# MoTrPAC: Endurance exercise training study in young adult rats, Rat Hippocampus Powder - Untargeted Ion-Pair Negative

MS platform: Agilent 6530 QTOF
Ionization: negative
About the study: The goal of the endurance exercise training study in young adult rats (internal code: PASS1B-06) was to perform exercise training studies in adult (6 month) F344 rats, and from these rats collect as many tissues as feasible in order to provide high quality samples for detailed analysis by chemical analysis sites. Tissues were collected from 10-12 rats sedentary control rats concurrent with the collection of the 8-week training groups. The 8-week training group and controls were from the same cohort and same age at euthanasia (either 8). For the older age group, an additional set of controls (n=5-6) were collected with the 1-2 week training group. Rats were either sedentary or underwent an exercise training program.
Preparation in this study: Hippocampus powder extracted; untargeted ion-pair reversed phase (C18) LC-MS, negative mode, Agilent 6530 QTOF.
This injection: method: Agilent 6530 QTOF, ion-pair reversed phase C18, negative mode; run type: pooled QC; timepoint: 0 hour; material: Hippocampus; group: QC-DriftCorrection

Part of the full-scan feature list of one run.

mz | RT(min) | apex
690.016 | 14.35 | 6.6e3
347.142 | 14.35 | 6.3e3
520.067 | 14.35 | 6.1e3
774.992 | 14.35 | 5.0e3
893.171 | 14.35 | 4.5e3
978.145 | 14.35 | 4.3e3
350.116 | 14.37 | 2.1e4
297.153 | 14.40 | 3.0e4
382.130 | 14.40 | 5.2e3
297.145 | 14.42 | 2.9e4
561.341 | 14.44 | 1.4e4
382.120 | 14.44 | 4.9e3
561.357 | 14.45 | 1.5e4
298.157 | 14.45 | 6.8e3
982.991 | 14.52 | 1.4e4
572.311 | 14.55 | 4.9e3
1156.668 | 14.55 | 4.5e3
980.016 | 14.59 | 1.5e4
389.309 | 14.59 | 4.3e3
481.299 | 14.60 | 7.3e3
124.983 | 14.60 | 6.8e3
821.033 | 14.60 | 4.7e3
311.169 | 14.62 | 9.9e4
808.597 | 14.62 | 7.6e3
496.303 | 14.62 | 4.9e3
575.373 | 14.65 | 3.4e4
396.146 | 14.65 | 1.6e4
481.124 | 14.65 | 7.9e3
301.166 | 14.65 | 6.9e3
651.079 | 14.65 | 6.7e3
566.101 | 14.65 | 6.7e3
361.188 | 14.65 | 5.2e3
645.327 | 14.65 | 4.7e3
421.227 | 14.67 | 1.5e4
623.344 | 14.67 | 5.5e3
393.172 | 14.67 | 5.4e3
736.056 | 14.67 | 5.1e3
643.289 | 14.72 | 1.6e4
481.258 | 14.72 | 4.6e3
953.447 | 14.72 | 4.6e3
931.465 | 14.72 | 4.4e3
619.290 | 14.74 | 2.5e5
704.267 | 14.74 | 3.6e4
701.292 | 14.74 | 1.7e4
789.244 | 14.74 | 1.3e4
874.222 | 14.74 | 8.2e3
959.199 | 14.74 | 6.8e3
1188.564 | 14.75 | 5.2e3
568.269 | 14.77 | 7.6e4
653.247 | 14.77 | 1.6e4
675.228 | 14.77 | 6.9e3
590.250 | 14.77 | 5.8e3
959.580 | 14.77 | 4.9e3
760.206 | 14.77 | 4.7e3
1006.580 | 14.77 | 4.3e3
555.274 | 14.79 | 2.7e4
544.278 | 14.79 | 7.2e3
871.527 | 14.79 | 5.8e3
915.554 | 14.79 | 5.8e3
918.528 | 14.79 | 5.3e3
962.555 | 14.79 | 4.8e3
874.503 | 14.79 | 4.6e3
640.252 | 14.79 | 4.4e3
531.274 | 14.80 | 1.3e4
653.299 | 14.80 | 9.3e3
827.500 | 14.80 | 5.8e3
875.497 | 14.82 | 5.7e3
871.463 | 14.82 | 5.0e3
410.132 | 14.84 | 1.4e4
495.103 | 14.84 | 5.9e3
787.448 | 14.84 | 5.6e3
831.471 | 14.84 | 5.3e3
557.343 | 14.84 | 4.3e3
325.185 | 14.85 | 8.1e4
524.279 | 14.85 | 5.1e4
589.390 | 14.85 | 2.3e4
629.321 | 14.85 | 1.1e4
609.257 | 14.85 | 1.1e4
626.347 | 14.85 | 6.1e3
606.284 | 14.85 | 5.2e3
495.139 | 14.85 | 4.8e3
507.273 | 14.85 | 4.3e3
831.532 | 14.85 | 4.3e3
59.010 | 14.87 | 5.0e3
552.289 | 14.87 | 4.5e3
580.074 | 14.90 | 4.9e3
972.298 | 14.92 | 9.7e3
850.406 | 14.92 | 6.5e3
524.240 | 14.94 | 9.4e4
629.274 | 14.94 | 2.3e4
609.211 | 14.94 | 1.8e4
606.237 | 14.94 | 1.1e4
694.182 | 14.94 | 7.7e3
779.154 | 14.94 | 5.8e3
605.276 | 14.95 | 5.9e4
626.300 | 14.95 | 2.1e4
483.237 | 14.95 | 6.2e3
602.301 | 14.97 | 5.2e4
603.350 | 15.00 | 1.7e4
718.417 | 15.00 | 1.6e4
